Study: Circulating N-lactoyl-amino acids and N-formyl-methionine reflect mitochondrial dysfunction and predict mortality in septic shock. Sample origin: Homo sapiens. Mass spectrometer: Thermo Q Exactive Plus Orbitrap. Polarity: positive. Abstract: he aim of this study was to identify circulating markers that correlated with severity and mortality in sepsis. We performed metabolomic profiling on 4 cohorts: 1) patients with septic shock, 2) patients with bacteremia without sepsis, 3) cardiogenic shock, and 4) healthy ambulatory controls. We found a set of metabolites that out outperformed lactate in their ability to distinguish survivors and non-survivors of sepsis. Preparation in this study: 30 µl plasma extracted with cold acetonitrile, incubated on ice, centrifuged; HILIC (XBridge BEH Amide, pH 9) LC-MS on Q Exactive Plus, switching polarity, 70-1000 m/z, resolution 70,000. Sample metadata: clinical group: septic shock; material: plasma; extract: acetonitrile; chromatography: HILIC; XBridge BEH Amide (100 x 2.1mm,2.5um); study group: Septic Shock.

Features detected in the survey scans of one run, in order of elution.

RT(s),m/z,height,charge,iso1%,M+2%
127,213.068,1.3e5,-,-,-
127,239.139,1.3e5,-,-,-
127,394.135,1.2e5,-,-,-
129,261.065,9.4e5,-,-,-
129,239.077,4.6e5,-,-,-
129,130.065,4.1e5,-,-,-
129,496.302,1.9e5,-,-,-
129,195.113,1.5e5,-,-,-
129,342.110,1.4e5,-,-,-
130,113.035,1.5e6,1,6,-
130,218.048,1.2e6,1,10,-
130,217.097,8.4e5,-,-,-
130,104.071,4.7e5,-,-,-
130,299.139,4.3e5,-,-,-
130,486.197,2.8e5,1,28,-
130,480.345,2.5e5,-,-,-
130,570.356,2.5e5,-,-,-
130,153.058,2.1e5,-,-,-
130,75.055,2.0e5,-,-,-
130,228.135,1.8e5,-,-,-
130,416.316,1.7e5,-,-,-
130,123.047,1.7e5,-,-,-
130,167.082,1.6e5,-,-,-
130,231.100,1.6e5,-,-,-
130,167.063,1.5e5,-,-,-
130,423.092,1.4e5,-,-,-
131,251.032,2.3e6,-,-,-
131,498.346,1.3e6,-,-,-
131,226.082,7.3e5,1,10,-
131,377.157,6.9e5,1,24,-
131,137.060,5.5e5,-,-,-
131,302.215,2.9e5,-,-,-
131,253.030,2.0e5,-,-,-
131,459.168,1.9e5,-,-,-
131,362.127,1.8e5,-,-,-
131,229.155,1.3e5,-,-,-
132,95.024,1.1e6,-,-,-
132,568.340,9.8e5,1,38,-
132,526.293,9.4e5,1,33,-
132,485.086,8.6e5,-,-,-
132,194.104,6.7e5,-,-,-
132,546.356,6.5e5,1,31,-
132,463.232,1.7e5,-,-,-
132,179.143,1.6e5,-,-,-
133,340.248,1.2e6,-,-,-
133,365.087,5.4e5,1,17,-
133,393.131,4.9e5,-,-,-
133,487.083,3.9e5,-,-,-
133,251.128,3.4e5,-,-,-
133,178.131,3.2e5,-,-,-
133,545.123,2.8e5,-,-,-
133,200.092,1.9e5,-,-,-
133,211.108,1.9e5,-,-,-
133,543.326,1.6e5,-,-,-
133,362.171,1.5e5,-,-,-
133,159.113,1.5e5,-,-,-
133,414.321,1.4e5,-,-,-
133,528.309,1.4e5,-,-,-
134,278.113,3.4e5,-,-,-
134,429.212,2.1e5,-,-,-
136,130.159,3.2e5,-,-,-
136,183.065,3.1e5,-,-,-
136,164.074,3.0e5,-,-,-
136,198.124,1.9e5,-,-,-
136,231.076,1.4e5,-,-,-
136,338.142,1.4e5,-,-,-
136,242.048,1.3e5,-,-,-
137,177.127,2.4e6,-,-,-
137,486.079,1.2e6,-,-,-
137,494.324,1.1e6,1,28,-
137,544.119,9.1e5,-,-,-
137,371.170,8.5e5,1,21,-
137,482.324,7.7e5,1,27,-
137,130.086,7.2e5,-,-,-
137,116.071,5.4e5,-,-,-
137,154.063,4.9e5,-,-,-
137,384.079,4.3e5,-,-,-
137,510.355,4.1e5,1,30,-
137,508.376,2.8e5,1,40,-
137,335.149,2.6e5,-,-,-
137,491.152,2.3e5,-,-,-
137,499.348,2.2e5,-,-,-
137,412.306,1.7e5,-,-,-
137,251.048,1.6e5,-,-,-
137,99.055,1.6e5,-,-,-
137,566.322,1.2e5,-,-,-
138,241.093,2.0e6,1,10,-
138,259.177,2.0e6,1,13,-
138,168.123,1.7e6,1,7,-
138,328.248,1.6e6,1,21,-
138,223.105,1.5e6,1,9,-
138,169.097,1.2e6,-,-,-
138,205.047,1.1e6,1,14,-
138,542.323,5.5e5,-,-,-
138,75.044,3.7e5,-,-,-
138,503.296,3.6e5,-,-,-
138,343.190,3.2e5,-,-,-
138,482.360,3.0e5,-,-,-
138,98.060,2.9e5,-,-,-
138,341.252,2.8e5,-,-,-
138,554.393,2.6e5,-,-,-
138,127.087,1.6e5,-,-,-
138,313.176,1.5e5,-,-,-
138,544.382,1.4e5,-,-,-
139,518.322,1.2e6,-,-,-
139,177.066,1.2e6,1,10,-
139,133.086,1.1e6,1,11,22
139,153.071,3.9e5,-,-,-
139,141.102,3.2e5,-,-,-
139,108.044,3.1e5,-,-,-
139,224.067,2.8e5,-,-,-
139,265.159,1.7e5,-,-,-
140,123.092,4.8e5,-,-,-
140,208.097,3.2e5,-,-,-
140,218.150,3.1e5,-,-,-
140,254.102,2.6e5,-,-,-
140,189.052,1.8e5,-,-,-
141,124.076,1.2e6,1,8,-
143,175.048,1.9e6,1,10,-
143,519.325,3.1e5,-,-,-
143,534.296,2.5e5,-,-,-
144,160.097,1.8e6,1,7,-
144,502.293,1.2e6,-,-,-
144,151.062,8.1e5,1,7,33
144,168.113,6.4e5,-,-,-
144,283.169,2.7e5,1,27,-
144,361.201,2.7e5,-,-,-
144,325.180,2.7e5,1,22,-
144,175.112,2.5e5,-,-,-
144,246.181,2.1e5,-,-,-
144,665.419,1.5e5,-,-,-
144,263.075,1.4e5,-,-,-
144,212.078,1.4e5,-,-,-
144,381.227,1.3e5,-,-,-
145,393.152,1.8e6,1,19,3
145,338.232,1.1e6,1,18,-
145,157.097,1.1e6,1,7,-
145,480.309,1.0e6,1,27,-
145,478.293,8.9e5,1,25,-
145,386.290,8.3e5,1,26,-
145,251.077,8.3e5,1,10,-
145,137.046,6.7e5,-,-,-
145,194.081,6.4e5,1,11,-
145,454.293,6.0e5,1,27,-
145,379.211,5.9e5,1,25,-
145,353.159,5.5e5,1,20,-
145,386.181,5.4e5,1,18,-
145,468.308,4.5e5,1,24,-
145,149.096,3.3e5,-,-,-
145,386.082,3.3e5,-,-,-
145,195.138,3.2e5,-,-,-
145,148.097,2.8e5,-,-,-
145,543.379,2.7e5,-,-,-
145,253.143,2.5e5,-,-,-
145,274.184,2.4e5,-,-,-
145,168.077,2.2e5,-,-,-
145,285.181,2.0e5,-,-,-
145,288.065,2.0e5,-,-,-
145,500.077,1.9e5,-,-,-
145,270.043,1.7e5,-,-,-
145,142.086,1.5e5,-,-,-
145,269.059,1.5e5,-,-,-
145,449.624,1.4e5,3,66,-
145,451.194,1.4e5,-,-,-
145,643.406,1.3e5,-,-,-
145,416.228,1.3e5,-,-,-
145,235.133,1.2e5,-,-,-
146,260.059,7.9e5,-,-,-
146,328.187,5.2e5,1,17,-
146,112.051,4.1e5,-,-,-
146,273.059,3.6e5,-,-,-
146,403.259,3.4e5,1,25,-
146,115.087,3.1e5,-,-,-
146,129.066,2.1e5,-,-,-
146,488.213,2.1e5,1,31,-
146,383.131,1.8e5,-,-,-
146,621.393,1.4e5,-,-,-
146,217.105,1.4e5,-,-,-
146,503.152,1.3e5,-,-,-
147,145.097,1.6e6,1,7,-
147,109.032,3.6e5,-,-,-
147,128.071,3.3e5,-,-,-
147,179.079,2.5e5,-,-,-
147,289.033,1.7e5,-,-,-
149,141.004,1.5e5,-,-,-
151,167.079,2.3e6,1,6,-
151,96.044,3.1e5,-,-,-
152,167.056,5.4e5,-,-,-
152,180.102,2.6e5,-,-,-
152,183.053,1.4e5,-,-,-
155,409.126,5.6e5,1,18,-
156,336.217,1.5e6,1,22,-
156,102.066,1.2e6,1,4,-
156,140.071,1.0e6,1,8,-
156,384.274,5.2e5,1,27,-
156,493.168,3.9e5,1,26,-
156,122.069,2.3e5,-,-,-
156,257.066,2.3e5,-,-,-
156,388.306,2.1e5,-,-,-
156,119.049,1.7e5,-,-,-
